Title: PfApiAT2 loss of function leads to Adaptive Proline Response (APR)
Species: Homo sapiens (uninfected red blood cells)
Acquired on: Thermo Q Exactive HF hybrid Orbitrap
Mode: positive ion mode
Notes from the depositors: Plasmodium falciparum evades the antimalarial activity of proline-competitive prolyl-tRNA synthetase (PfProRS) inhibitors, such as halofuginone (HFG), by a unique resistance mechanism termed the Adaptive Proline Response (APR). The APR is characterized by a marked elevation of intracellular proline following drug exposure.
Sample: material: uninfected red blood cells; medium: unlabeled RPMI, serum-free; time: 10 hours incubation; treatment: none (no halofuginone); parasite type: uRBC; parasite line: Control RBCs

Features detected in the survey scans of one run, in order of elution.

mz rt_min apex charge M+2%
736.050 14.40 3.1e5 - -
702.503 14.40 2.9e5 - -
758.399 14.40 2.8e5 - -
798.208 14.40 2.7e5 - -
772.853 14.40 2.4e5 - -
798.002 14.41 2.5e5 - -
750.577 14.41 2.5e5 - -
772.502 14.42 8.1e5 - -
757.501 14.42 4.5e5 - -
796.892 14.42 4.2e5 - -
797.315 14.43 3.3e5 - -
787.807 14.43 2.6e5 - -
772.602 14.43 7.5e5 - -
688.408 14.44 2.5e5 - -
722.239 14.44 2.5e5 - -
772.302 14.44 3.6e5 - -
772.502 14.45 7.9e5 - -
750.388 14.45 2.6e5 - -
671.962 14.45 4.2e5 - -
797.052 14.46 4.6e5 - -
735.717 14.46 7.6e5 - -
735.622 14.46 4.5e5 - -
736.005 14.46 3.4e5 1 -
722.192 14.46 2.7e5 - -
735.861 14.47 7.9e5 - -
797.157 14.47 6.5e5 - -
757.150 14.47 3.8e5 - -
702.641 14.47 2.5e5 - -
688.546 14.47 4.7e5 - -
702.276 14.47 4.3e5 - -
702.230 14.47 2.7e5 - -
735.813 14.48 7.1e5 1 -
772.652 14.48 6.9e5 - -
772.753 14.48 5.2e5 - -
736.050 14.48 4.4e5 1 -
702.503 14.48 3.9e5 - -
788.057 14.48 2.8e5 - -
772.251 14.48 2.7e5 - -
721.143 14.48 3.9e5 - -
773.852 14.48 3.0e5 - -
